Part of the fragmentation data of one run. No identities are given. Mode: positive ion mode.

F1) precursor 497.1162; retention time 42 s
+++, > 50 %: m/z 136.0617
++, 10–50 %: m/z 137.0639,177.0328,231.0411,293.1003,348.0676,437.1520
+, ≤ 10 %: m/z 159.0598,334.1297,428.0375

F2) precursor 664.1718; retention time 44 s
+++, > 50 %: m/z 437.1528,566.1954
++, 10–50 %: m/z 177.0325,293.0993,438.1551,535.1288,567.1981,568.1944,664.1714
+, ≤ 10 %: m/z 548.1842

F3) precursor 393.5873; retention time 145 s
+++, > 50 %: m/z 136.0612
++, 10–50 %: m/z 243.0885,341.1248
+, ≤ 10 %: m/z 98.9841,137.0634,148.0592,172.0875,178.0739,232.0799,359.1311

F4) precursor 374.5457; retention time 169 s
+++, > 50 %: m/z 243.0865
++, 10–50 %: m/z 172.0866
+, ≤ 10 %: m/z 70.0660,130.0637,147.1120,198.0647,200.0793,216.0754,244.0918,359.1324

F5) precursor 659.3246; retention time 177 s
+++, > 50 %: m/z 230.1132
++, 10–50 %: m/z 136.0749,213.0878,231.1171,388.1499,459.1832
+, ≤ 10 %: m/z 133.0599,199.0714,259.1057,398.2022

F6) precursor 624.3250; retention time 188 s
+++, > 50 %: m/z 622.0287
++, 10–50 %: m/z 540.0056
+, ≤ 10 %: m/z 393.9716,475.9919,477.9897,558.0164

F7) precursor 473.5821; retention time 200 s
+++, > 50 %: m/z 120.0823,129.1023
++, 10–50 %: m/z 110.0690,186.1232

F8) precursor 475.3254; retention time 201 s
+++, > 50 %: m/z 475.3247
++, 10–50 %: m/z 120.0808,129.1022
+, ≤ 10 %: m/z 70.0643,130.0457,155.0841,331.1308

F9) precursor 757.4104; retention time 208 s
+++, > 50 %: m/z 284.1594,383.2299
++, 10–50 %: m/z 185.0905,256.1653,285.1629,384.2311,496.3142
+, ≤ 10 %: m/z 243.1322,244.0930,262.1024

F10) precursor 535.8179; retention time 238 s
+++, > 50 %: m/z 148.0033
++, 10–50 %: m/z 126.0210,337.2532,462.2661,480.2789,484.2460,502.2617,520.2660
+, ≤ 10 %: m/z 481.2795,518.2250

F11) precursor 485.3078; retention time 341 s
+++, > 50 %: m/z 485.3092
++, 10–50 %: m/z 483.2937
+, ≤ 10 %: m/z 482.2867

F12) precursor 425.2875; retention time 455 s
+++, > 50 %: m/z 425.2867
++, 10–50 %: m/z 355.2162
+, ≤ 10 %: m/z 93.0711,123.1159,311.2999,331.2112,337.2064,339.2210,356.2183,357.2319

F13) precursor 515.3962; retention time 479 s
+++, > 50 %: m/z 231.1425,350.2577
++, 10–50 %: m/z 112.0280,149.0117,223.0494,240.1475,313.2055,331.2153,350.7602,387.2418

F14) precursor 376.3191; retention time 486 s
+++, > 50 %: m/z 376.3200
++, 10–50 %: m/z 335.1657,337.2111
+, ≤ 10 %: m/z 333.1618,334.1699,336.1615,351.1607

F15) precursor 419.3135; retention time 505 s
+++, > 50 %: m/z 419.3137
++, 10–50 %: m/z 313.2049,331.2132
+, ≤ 10 %: m/z 376.1882

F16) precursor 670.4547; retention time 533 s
+++, > 50 %: m/z 670.4538
+, ≤ 10 %: m/z 283.2638,389.2506

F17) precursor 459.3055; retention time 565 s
+++, > 50 %: m/z 235.0511,291.1139,347.1767
++, 10–50 %: m/z 292.1192,348.1821
+, ≤ 10 %: m/z 147.1159,236.0541,403.2379,457.3495

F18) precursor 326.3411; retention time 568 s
+++, > 50 %: m/z 326.3409
++, 10–50 %: m/z 233.9016
+, ≤ 10 %: m/z 102.0908,115.9608,116.9708,150.9578,215.8914,220.8714,228.8956,235.8958

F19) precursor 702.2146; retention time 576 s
+++, > 50 %: m/z 299.0621,355.0704,359.0269
++, 10–50 %: m/z 223.0626,225.0454,285.0105,356.0670,357.0679,371.1005,429.0851

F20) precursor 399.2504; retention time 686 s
+++, > 50 %: m/z 352.6798
++, 10–50 %: m/z 147.1167,262.0502,263.0556,271.1089,278.0807,344.6611,353.1811,353.6791
+, ≤ 10 %: m/z 342.0141

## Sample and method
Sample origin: Mus musculus
MS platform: impact
Sample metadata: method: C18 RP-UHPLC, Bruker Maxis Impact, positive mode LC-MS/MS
